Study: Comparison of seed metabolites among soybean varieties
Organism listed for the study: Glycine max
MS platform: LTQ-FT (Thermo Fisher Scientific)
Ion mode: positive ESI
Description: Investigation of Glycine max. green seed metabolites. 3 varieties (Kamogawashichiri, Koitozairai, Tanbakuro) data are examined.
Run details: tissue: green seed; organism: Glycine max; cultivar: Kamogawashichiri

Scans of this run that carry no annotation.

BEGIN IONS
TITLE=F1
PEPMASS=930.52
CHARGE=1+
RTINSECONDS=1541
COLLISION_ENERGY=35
300.88 3
365.69 3
383.38 5
405.36 23
406.44 8
407.41 3
423.38 100
424.44 18
441.35 23
442.28 8
537.21 3
538.36 3
555.38 24
556.35 12
563.33 2
573.07 28
574.25 17
581.45 66
582.38 19
599.28 54
600.31 17
695.09 6
713.30 4
714.31 4
731.30 30
732.36 9
749.11 11
777.32 3
END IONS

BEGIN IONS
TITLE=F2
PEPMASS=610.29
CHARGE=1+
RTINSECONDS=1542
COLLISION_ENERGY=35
174.27 3
195.13 14
224.18 3
236.28 8
336.27 3
348.30 2
365.25 12
366.28 5
368.31 10
369.36 3
380.31 2
395.32 3
397.27 100
398.33 28
399.41 3
404.20 2
434.31 3
436.16 12
437.21 2
448.31 92
449.29 24
450.28 3
577.34 21
578.39 8
579.42 2
591.48 2
592.37 3
593.41 3
END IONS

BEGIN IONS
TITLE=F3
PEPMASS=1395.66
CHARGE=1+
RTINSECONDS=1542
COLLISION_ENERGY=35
421.56 41
439.62 45
457.37 39
514.97 11
527.35 6
531.37 5
536.00 19
553.48 12
571.57 18
579.64 9
596.91 38
615.40 100
632.91 73
764.39 10
765.14 22
793.22 18
927.17 9
1009.43 8
1210.91 32
1314.15 53
END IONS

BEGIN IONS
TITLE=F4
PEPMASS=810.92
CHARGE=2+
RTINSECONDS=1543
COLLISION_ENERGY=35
308.18 4
439.32 4
456.12 3
666.14 25
666.94 8
671.17 5
680.10 90
681.10 19
722.39 19
723.06 14
727.70 8
728.63 4
736.46 100
737.12 88
738.10 8
788.16 22
789.03 7
793.67 11
994.60 7
995.53 5
1065.57 12
1066.65 8
1164.62 28
1165.62 18
1166.62 5
1221.62 15
1222.63 10
1223.68 4
END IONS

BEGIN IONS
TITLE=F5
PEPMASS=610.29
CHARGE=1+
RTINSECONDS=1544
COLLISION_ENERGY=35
192.21 1
195.20 11
196.13 2
224.21 2
236.11 9
336.32 2
364.58 1
365.34 13
366.28 6
367.43 1
368.25 10
369.40 2
395.32 3
397.27 100
398.31 18
399.35 4
413.41 2
434.43 3
436.08 13
437.31 3
448.30 86
449.30 21
450.34 3
577.35 23
578.36 5
591.44 2
592.27 4
593.20 2
END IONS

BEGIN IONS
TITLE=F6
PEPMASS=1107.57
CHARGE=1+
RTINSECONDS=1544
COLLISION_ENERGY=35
403.50 10
421.36 50
439.44 58
441.52 9
457.28 50
483.07 13
487.31 9
528.44 7
553.22 16
571.37 19
579.31 24
589.10 10
589.82 8
597.31 52
615.20 100
616.00 13
632.84 9
729.62 23
764.97 14
783.07 8
810.51 7
945.08 13
966.28 19
992.36 8
1047.58 10
1072.04 10
1078.23 8
1087.56 15
END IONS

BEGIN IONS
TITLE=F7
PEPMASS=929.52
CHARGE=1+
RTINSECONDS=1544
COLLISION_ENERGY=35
271.38 10
295.43 6
309.40 12
393.23 6
405.33 31
413.35 5
423.46 85
424.42 20
441.30 33
442.32 12
484.46 11
513.03 9
537.45 15
555.51 30
556.60 5
573.52 35
579.76 7
581.47 72
591.21 5
599.34 100
600.46 11
678.43 5
695.65 8
713.27 16
730.88 14
731.56 33
853.86 19
910.60 11
END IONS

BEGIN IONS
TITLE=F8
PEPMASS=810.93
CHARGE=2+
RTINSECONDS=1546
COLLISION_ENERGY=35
308.13 3
456.37 2
609.26 2
626.34 2
666.09 17
667.09 6
679.82 27
680.53 39
681.60 3
722.67 14
723.58 3
727.71 6
736.62 100
737.50 24
788.13 14
789.15 5
793.24 5
794.11 4
994.51 5
995.54 4
1065.54 9
1066.54 5
1164.64 17
1165.63 13
1166.67 5
1221.62 10
1222.61 5
1223.57 2
END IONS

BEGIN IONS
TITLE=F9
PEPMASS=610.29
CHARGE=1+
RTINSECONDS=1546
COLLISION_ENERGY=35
174.21 2
192.16 2
195.12 16
224.28 2
236.18 7
336.17 2
337.26 2
348.32 2
365.25 15
366.30 5
368.28 8
380.28 3
381.38 2
395.26 3
396.49 7
397.32 100
398.34 25
399.32 3
434.21 3
436.23 12
437.19 2
448.29 92
449.29 26
450.22 4
577.32 19
578.32 10
592.30 3
593.34 3
END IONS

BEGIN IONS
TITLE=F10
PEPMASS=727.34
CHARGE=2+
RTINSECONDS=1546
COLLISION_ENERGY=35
239.44 4
269.09 3
299.41 7
310.21 7
330.75 27
367.14 7
375.80 3
473.33 3
486.16 4
511.60 5
529.37 10
534.35 4
593.48 5
608.10 6
631.24 4
648.91 31
655.49 15
666.06 6
668.38 8
680.80 13
691.19 14
991.00 100
991.61 7
992.30 4
998.29 5
1006.77 14
1123.10 65
1210.42 5
END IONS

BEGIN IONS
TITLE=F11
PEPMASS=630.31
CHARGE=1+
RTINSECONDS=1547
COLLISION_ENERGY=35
250.42 1
273.41 2
287.35 3
288.30 2
291.16 2
311.13 2
322.45 1
340.64 1
366.45 1
371.32 4
384.12 2
385.20 16
386.33 2
465.32 35
466.38 14
483.24 100
484.31 28
501.32 8
502.51 1
510.23 8
612.18 2
END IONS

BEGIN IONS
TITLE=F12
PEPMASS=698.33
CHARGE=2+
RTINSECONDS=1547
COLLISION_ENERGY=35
227.30 44
287.12 37
367.04 32
380.18 32
410.68 73
422.45 45
440.74 43
441.42 32
442.61 27
453.96 38
479.30 45
514.58 26
517.56 58
528.50 29
596.75 54
623.05 94
654.08 68
660.09 48
665.52 66
673.61 31
678.69 52
680.48 100
681.21 31
682.39 35
745.25 50
894.60 35
959.04 61
989.38 70
END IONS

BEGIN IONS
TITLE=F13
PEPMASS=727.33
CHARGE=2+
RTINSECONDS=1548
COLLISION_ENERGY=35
251.29 2
270.76 6
330.86 12
413.30 5
431.28 2
455.52 2
459.03 2
472.65 3
473.37 5
478.60 2
489.83 2
511.49 5
569.30 2
575.02 6
593.33 2
595.19 2
613.46 3
637.06 2
673.43 2
709.25 7
717.65 4
829.13 8
953.54 4
973.49 2
991.13 100
992.20 2
997.91 2
1123.04 67
END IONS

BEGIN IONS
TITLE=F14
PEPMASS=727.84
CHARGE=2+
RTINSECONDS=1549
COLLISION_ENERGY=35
211.13 1
269.25 2
270.81 8
330.89 14
473.23 2
631.28 1
649.16 2
667.47 2
692.33 1
828.78 1
829.48 2
953.12 1
961.36 2
991.06 100
991.95 17
992.69 1
1087.01 2
1104.52 1
1123.00 53
1124.08 7
END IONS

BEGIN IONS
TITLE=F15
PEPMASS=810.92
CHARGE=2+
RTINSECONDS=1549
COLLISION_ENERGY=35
308.27 2
664.62 2
666.08 14
667.01 5
679.81 40
680.57 34
681.46 4
722.60 13
723.53 4
727.26 2
728.03 5
736.62 100
737.61 20
788.22 19
789.28 5
792.86 3
793.57 7
994.51 6
995.45 2
1065.57 9
1066.56 6
1164.55 18
1165.54 11
1166.53 3
1221.60 12
1222.60 6
1223.66 2
1358.59 2
END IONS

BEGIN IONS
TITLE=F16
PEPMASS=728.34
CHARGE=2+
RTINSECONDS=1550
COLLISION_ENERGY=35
211.00 4
270.73 6
329.80 1
330.89 18
332.22 2
473.34 2
477.56 1
500.83 1
604.76 1
613.65 2
631.38 3
649.18 3
667.16 2
829.20 3
991.07 100
992.22 25
996.65 2
1087.29 2
1123.05 48
1124.15 16
END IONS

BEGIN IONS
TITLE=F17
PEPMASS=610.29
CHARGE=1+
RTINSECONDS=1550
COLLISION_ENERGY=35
174.14 3
192.15 2
195.13 16
196.16 2
224.02 2
236.32 9
336.28 3
348.28 2
365.25 12
366.42 5
367.67 2
368.32 10
395.35 3
397.25 100
398.30 22
399.36 5
413.37 3
434.27 4
436.24 14
437.29 2
448.21 93
449.25 23
450.39 4
577.28 25
578.35 8
591.38 3
592.28 3
593.40 2
END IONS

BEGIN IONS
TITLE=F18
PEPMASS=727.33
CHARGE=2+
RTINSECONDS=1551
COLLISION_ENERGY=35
270.89 4
330.74 9
613.24 1
631.08 3
648.40 2
649.11 5
667.23 2
679.11 1
780.57 2
829.04 2
991.05 100
1122.96 43
1123.75 2
1183.76 1
END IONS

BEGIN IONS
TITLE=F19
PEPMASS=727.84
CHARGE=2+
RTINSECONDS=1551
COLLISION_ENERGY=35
211.10 2
270.60 5
330.91 12
455.35 1
649.04 3
666.89 2
829.13 2
973.00 2
991.08 100
992.12 4
1122.38 4
1123.08 48
1124.19 3
END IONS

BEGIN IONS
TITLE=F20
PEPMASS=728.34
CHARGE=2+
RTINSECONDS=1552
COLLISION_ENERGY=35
211.11 2
270.69 3
271.38 1
330.88 13
555.85 1
637.08 2
648.97 3
829.19 2
961.37 2
991.05 100
992.27 18
1087.14 1
1122.41 3
1123.09 52
1124.14 9
END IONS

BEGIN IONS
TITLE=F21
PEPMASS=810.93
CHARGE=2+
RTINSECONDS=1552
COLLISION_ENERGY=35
308.34 3
456.29 2
533.55 3
538.09 3
657.98 2
666.09 12
666.94 2
680.10 60
681.04 10
722.61 13
727.41 4
728.38 4
736.62 100
737.56 20
780.59 3
788.22 20
789.12 4
792.89 3
793.60 10
794.44 3
994.53 4
1065.57 8
1066.57 5
1164.64 16
1165.62 14
1166.55 3
1221.52 6
1222.68 4
END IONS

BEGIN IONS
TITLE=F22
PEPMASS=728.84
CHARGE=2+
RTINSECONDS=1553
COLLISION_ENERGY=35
270.62 6
271.22 1
330.79 26
331.88 4
425.79 2
473.01 2
538.85 1
555.70 3
606.64 2
613.55 2
631.16 2
632.52 2
649.46 3
660.71 1
782.16 2
829.15 3
972.92 2
974.35 1
991.11 100
992.16 80
993.20 3
998.33 2
1087.20 2
1123.04 52
1124.05 27
1125.18 4
1128.80 1
1129.51 1
END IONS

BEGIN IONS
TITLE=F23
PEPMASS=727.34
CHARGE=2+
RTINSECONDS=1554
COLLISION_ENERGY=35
211.09 2
270.68 4
330.97 10
455.28 2
555.99 2
597.52 1
631.31 3
648.98 4
667.05 4
828.65 1
829.32 5
973.35 1
991.10 100
1087.12 3
1122.44 3
1123.05 49
END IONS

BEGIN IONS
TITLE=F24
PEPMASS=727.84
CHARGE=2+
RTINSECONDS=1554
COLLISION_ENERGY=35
211.14 3
270.89 5
330.25 1
331.05 10
455.26 1
631.23 1
637.10 2
649.02 2
828.64 2
829.31 3
961.33 2
973.32 2
990.36 3
991.06 100
992.07 4
1123.07 50
1124.05 3
END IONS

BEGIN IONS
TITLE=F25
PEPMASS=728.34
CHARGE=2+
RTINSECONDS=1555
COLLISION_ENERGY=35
211.13 1
270.85 3
330.88 16
473.25 1
648.99 2
667.24 2
829.17 3
961.23 1
991.11 100
992.32 10
1122.39 7
1123.08 43
1124.19 7
END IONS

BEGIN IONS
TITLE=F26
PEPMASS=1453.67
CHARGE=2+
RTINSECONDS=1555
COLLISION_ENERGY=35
425.59 11
437.52 18
455.41 15
473.51 9
501.53 15
595.42 23
612.78 25
631.21 30
648.53 12
649.40 12
666.90 13
745.34 9
785.10 17
811.19 15
917.03 10
935.00 9
953.03 31
955.28 10
978.63 14
991.06 28
1093.05 11
1277.26 13
1291.07 100
1362.95 12
1371.05 45
1372.10 20
1377.41 11
1915.09 9
END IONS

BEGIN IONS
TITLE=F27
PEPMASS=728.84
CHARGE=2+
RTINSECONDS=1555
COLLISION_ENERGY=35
211.04 2
270.71 5
271.78 1
330.29 3
330.93 20
331.94 2
462.80 1
473.26 4
535.40 2
556.05 3
631.20 2
646.38 4
647.07 1
653.80 1
666.96 2
829.20 6
872.31 2
952.88 2
960.88 1
961.90 4
972.84 2
973.87 2
991.08 100
992.16 59
993.17 10
1123.05 50
1124.10 27
1125.12 4
END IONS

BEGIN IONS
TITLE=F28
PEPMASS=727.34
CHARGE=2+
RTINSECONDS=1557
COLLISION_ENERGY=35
211.16 3
270.91 5
285.02 1
321.15 1
330.82 14
437.54 1
455.29 1
472.98 8
476.96 2
548.14 1
595.28 3
631.13 2
649.11 4
666.59 2
709.02 1
829.12 5
961.39 4
991.11 100
992.25 2
1086.99 3
1122.99 43
1123.70 1
1129.05 5
END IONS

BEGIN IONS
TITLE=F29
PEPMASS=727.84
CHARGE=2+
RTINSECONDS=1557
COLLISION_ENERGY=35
210.97 1
270.87 4
330.76 13
331.60 2
529.32 1
546.99 1
556.05 3
631.11 2
645.79 1
648.79 2
649.45 3
667.20 2
814.90 1
829.17 4
830.27 2
961.55 1
991.15 100
992.24 4
1086.86 2
1123.01 39
1124.19 5
1128.88 5
1129.88 1
END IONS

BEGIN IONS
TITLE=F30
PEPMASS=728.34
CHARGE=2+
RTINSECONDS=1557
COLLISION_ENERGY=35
210.93 2
271.00 6
330.29 4
330.99 20
331.92 2
437.09 2
455.11 5
459.22 1
468.27 4
473.11 4
556.06 5
565.08 2
631.37 3
646.08 3
648.58 2
649.24 4
667.21 3
745.34 2
829.09 9
830.07 2
952.98 1
990.52 11
991.13 100
992.09 26
1123.03 43
1124.22 15
1128.90 4
1130.09 2
END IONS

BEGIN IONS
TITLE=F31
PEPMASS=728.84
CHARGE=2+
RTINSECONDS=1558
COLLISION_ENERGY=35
270.72 4
331.02 25
468.39 4
469.23 4
474.28 4
555.63 10
556.32 8
557.08 4
565.27 7
631.13 4
637.60 4
646.22 7
649.06 13
650.00 4
829.12 10
830.17 6
934.42 5
953.06 5
954.20 6
991.19 68
992.15 100
993.19 12
1123.04 40
1124.11 40
1125.27 6
1128.94 8
1129.98 9
1130.99 4
END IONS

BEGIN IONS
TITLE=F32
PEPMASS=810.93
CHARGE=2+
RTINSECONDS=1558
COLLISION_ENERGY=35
308.33 3
658.13 2
666.13 19
667.03 2
680.06 58
681.06 14
714.64 2
722.40 11
723.23 9
727.75 4
736.67 100
737.60 21
788.15 20
788.98 3
792.73 3
793.62 8
794.69 2
994.55 4
995.43 3
1065.53 9
1066.54 4
1164.59 18
1165.60 16
1166.63 5
1181.75 3
1221.64 10
1222.70 8
1223.83 2
END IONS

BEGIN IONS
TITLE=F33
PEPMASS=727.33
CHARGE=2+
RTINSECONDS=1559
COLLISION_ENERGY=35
270.70 6
330.77 19
437.32 7
445.03 4
455.38 12
468.24 3
473.26 8
500.66 4
631.17 9
635.63 4
637.39 5
644.38 7
645.55 3
648.88 6
666.68 7
708.99 4
828.75 4
829.43 13
830.43 4
935.19 7
952.76 4
973.30 6
990.99 100
992.05 9
1087.02 4
1123.01 37
1129.01 10
1130.01 4
END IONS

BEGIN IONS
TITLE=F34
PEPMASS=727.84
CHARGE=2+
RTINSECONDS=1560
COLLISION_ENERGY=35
210.92 2
270.84 11
330.91 24
331.81 4
372.94 3
455.16 8
463.65 2
468.15 3
473.37 7
544.09 4
555.99 10
564.81 3
631.29 4
646.11 12
648.89 11
696.39 4
709.31 3
829.20 15
830.06 3
935.07 3
953.51 5
974.13 3
991.08 100
992.09 34
1123.01 35
1124.10 12
1128.93 13
1130.07 5
END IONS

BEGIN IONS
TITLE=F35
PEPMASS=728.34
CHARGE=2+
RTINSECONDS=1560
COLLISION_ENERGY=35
270.83 8
330.96 32
372.96 3
455.21 8
459.36 5
468.15 4
469.29 3
473.52 7
544.41 3
555.67 3
556.72 3
565.43 4
613.39 3
631.24 4
645.94 3
646.62 5
649.08 6
829.19 15
830.24 4
831.35 3
952.98 3
991.14 100
992.07 27
993.17 5
1106.32 2
1122.97 30
1124.10 17
1129.02 11
END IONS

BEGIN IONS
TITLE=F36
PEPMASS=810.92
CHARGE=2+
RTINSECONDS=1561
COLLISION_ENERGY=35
308.29 3
538.22 2
665.91 10
666.57 8
671.05 2
679.91 33
680.56 35
681.49 2
722.68 17
723.62 4
727.70 6
728.42 3
736.61 100
737.59 16
780.49 2
787.91 14
788.72 8
793.27 7
794.15 2
994.54 3
1065.53 9
1066.57 4
1164.59 20
1165.66 11
1166.66 3
1221.59 9
1222.58 6
1223.66 3
END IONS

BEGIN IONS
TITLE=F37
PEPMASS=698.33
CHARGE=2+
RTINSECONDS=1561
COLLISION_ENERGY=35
288.64 13
399.68 6
421.02 6
439.41 18
457.56 12
509.19 14
517.88 14
518.62 11
554.68 6
571.15 8
595.34 5
617.02 6
631.26 13
644.70 5
650.62 14
663.21 10
681.37 11
684.91 6
813.07 20
814.08 6
883.21 10
975.22 100
976.31 15
1017.40 6
1033.70 7
1070.74 16
1071.34 6
1107.08 38
END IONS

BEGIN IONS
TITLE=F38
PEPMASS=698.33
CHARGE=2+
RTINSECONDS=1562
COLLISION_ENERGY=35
211.29 6
285.37 11
289.38 18
343.40 9
396.37 6
421.08 13
448.20 7
518.36 11
535.79 11
554.50 6
572.28 6
580.30 6
607.96 12
609.14 5
622.95 9
655.39 7
667.41 6
681.41 19
813.50 41
896.14 6
945.81 8
957.20 8
974.39 11
975.09 100
976.07 12
1070.66 7
1107.22 40
1108.24 6
END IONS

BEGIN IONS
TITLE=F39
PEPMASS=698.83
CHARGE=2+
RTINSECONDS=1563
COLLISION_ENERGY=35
229.09 4
288.97 5
390.69 2
402.60 2
403.23 3
420.99 6
438.53 3
439.44 4
518.40 14
527.33 6
536.78 2
608.59 3
617.28 2
618.17 2
632.88 8
680.53 4
813.36 6
814.31 2
877.41 2
895.01 6
944.81 2
975.06 100
976.10 30
977.18 2
1016.75 4
1070.80 3
1107.01 14
1108.42 4
END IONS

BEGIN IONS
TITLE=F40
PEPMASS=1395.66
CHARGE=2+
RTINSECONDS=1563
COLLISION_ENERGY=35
421.42 52
431.17 15
439.57 14
445.35 10
447.18 9
457.31 35
517.46 13
579.40 57
597.36 66
615.24 100
632.35 7
633.08 40
649.65 9
661.31 7
711.40 9
728.71 6
747.05 10
811.64 7
858.83 8
894.80 10
975.75 7
1070.72 10
1223.49 9
1232.53 31
1312.50 13
1313.60 44
1688.95 8
1814.71 29
END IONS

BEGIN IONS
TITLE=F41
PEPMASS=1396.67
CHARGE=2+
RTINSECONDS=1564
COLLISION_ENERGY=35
403.34 10
421.41 60
422.71 11
439.44 30
440.61 8
457.38 35
579.46 20
580.47 8
596.70 10
597.39 49
598.51 10
615.34 100
616.56 13
633.05 78
633.93 10
876.99 18
894.93 27
895.87 10
975.04 25
1052.31 15
1053.15 20
1232.68 36
1233.86 20
1313.83 34
1314.66 26
1814.16 24
1814.96 32
1816.04 12
END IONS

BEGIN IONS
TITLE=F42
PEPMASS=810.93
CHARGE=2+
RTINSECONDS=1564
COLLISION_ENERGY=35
308.24 4
421.20 3
439.13 4
666.08 23
666.95 4
680.13 96
680.98 13
722.08 3
722.75 27
723.72 3
728.11 5
736.38 100
737.07 84
737.90 5
788.14 35
788.91 6
793.31 12
794.21 4
994.49 7
995.32 3
1065.45 10
1066.52 9
1067.42 5
1164.53 27
1165.56 21
1166.66 6
1221.59 16
1222.64 8
END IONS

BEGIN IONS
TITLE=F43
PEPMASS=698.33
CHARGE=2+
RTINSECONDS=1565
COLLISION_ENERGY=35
203.02 7
255.14 5
289.19 8
421.05 15
479.13 8
518.00 15
518.60 6
558.85 14
608.72 9
616.84 17
617.60 8
633.01 17
640.79 5
678.66 6
679.77 12
681.73 8
682.52 7
683.53 6
813.13 24
894.59 9
913.54 5
957.02 6
974.46 11
975.15 100
976.09 8
1070.67 6
1106.95 28
1182.24 7
END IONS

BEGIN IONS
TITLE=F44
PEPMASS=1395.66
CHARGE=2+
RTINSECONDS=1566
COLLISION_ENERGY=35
419.64 9
421.43 49
439.33 44
440.35 9
449.93 10
457.23 54
457.89 8
473.39 10
535.17 11
579.63 13
597.44 81
614.10 8
615.21 100
633.27 22
650.73 9
823.23 8
840.89 8
877.60 13
895.02 12
975.33 9
1034.91 11
1052.82 9
1098.86 10
1144.84 11
1224.46 11
1233.09 62
1313.60 24
1814.33 17
END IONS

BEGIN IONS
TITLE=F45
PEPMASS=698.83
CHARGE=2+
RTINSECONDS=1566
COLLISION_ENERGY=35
229.11 7
247.16 5
283.05 5
289.05 11
403.25 5
420.75 6
518.36 18
527.14 10
553.95 5
567.28 4
632.82 5
633.75 6
635.50 5
660.42 7
681.33 5
682.54 14
795.93 6
813.17 13
814.20 10
876.67 5
974.62 15
975.22 100
976.13 59
976.93 6
1052.14 6
1070.82 9
1107.10 18
1108.18 6
END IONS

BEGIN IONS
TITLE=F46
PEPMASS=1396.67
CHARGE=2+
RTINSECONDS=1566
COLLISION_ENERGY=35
421.38 25
439.44 34
440.43 7
441.42 5
457.33 28
458.42 8
553.23 5
561.25 5
570.75 7
571.35 5
579.46 13
597.33 20
615.24 100
616.31 23
632.39 11
633.12 23
651.05 10
729.11 6
813.46 5
894.64 7
895.78 6
974.78 9
1070.95 6
1214.29 8
1233.06 18
1314.03 38
1814.15 9
1815.29 10
END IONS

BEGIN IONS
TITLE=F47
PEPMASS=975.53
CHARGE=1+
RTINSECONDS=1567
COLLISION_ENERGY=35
313.42 3
381.52 4
403.46 5
405.05 3
421.42 29
422.65 5
425.37 5
437.46 3
439.34 53
440.50 3
457.36 57
473.36 8
578.96 5
579.72 4
595.23 4
597.30 19
598.51 3
613.18 7
615.16 100
616.33 8
631.32 5
633.06 35
637.09 5
649.70 4
650.88 9
813.04 23
814.31 6
829.08 11
END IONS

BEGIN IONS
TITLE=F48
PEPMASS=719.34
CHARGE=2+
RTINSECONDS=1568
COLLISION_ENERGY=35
210.94 4
270.68 4
330.82 20
458.97 15
467.38 11
507.80 4
538.95 3
555.02 4
557.06 10
620.55 6
627.20 3
628.00 7
636.90 6
648.95 7
663.93 5
699.56 3
813.13 7
829.21 39
830.23 3
915.48 4
956.84 4
961.13 6
975.02 100
975.76 4
976.46 5
1013.40 5
1107.06 69
1108.11 4
END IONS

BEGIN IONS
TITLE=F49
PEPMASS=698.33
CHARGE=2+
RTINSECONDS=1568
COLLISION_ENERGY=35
229.07 3
240.73 2
263.31 2
391.46 3
403.22 6
517.43 4
518.25 12
520.28 2
527.06 4
569.65 5
571.29 4
609.45 16
632.55 3
640.88 5
650.57 3
680.45 6
681.46 5
756.35 4
765.38 3
837.91 6
842.65 7
877.52 3
895.94 3
975.20 100
976.16 17
976.79 15
1070.69 3
1107.18 18
END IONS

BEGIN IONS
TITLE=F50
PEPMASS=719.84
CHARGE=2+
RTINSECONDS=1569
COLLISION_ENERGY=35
211.16 2
270.36 3
270.97 2
330.47 4
331.09 11
437.37 4
459.04 2
473.03 2
588.30 4
595.62 2
610.08 2
618.62 2
620.99 3
648.57 3
649.23 4
666.68 4
701.17 3
799.10 2
812.91 5
829.18 26
830.14 2
961.18 7
974.37 11
975.10 100
976.09 23
1071.08 2
1106.96 45
1108.00 12
END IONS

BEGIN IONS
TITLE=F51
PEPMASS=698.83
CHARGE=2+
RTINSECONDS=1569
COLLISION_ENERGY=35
203.76 3
229.25 9
289.02 13
302.92 4
321.34 3
361.35 3
391.56 3
406.33 3
457.34 4
502.71 7
519.62 7
523.45 3
527.92 6
552.17 3
593.34 8
594.95 4
641.68 3
665.74 17
669.66 6
685.64 15
813.09 17
904.08 6
975.01 100
976.16 32
991.21 13
1071.24 5
1086.24 6
1107.16 7
END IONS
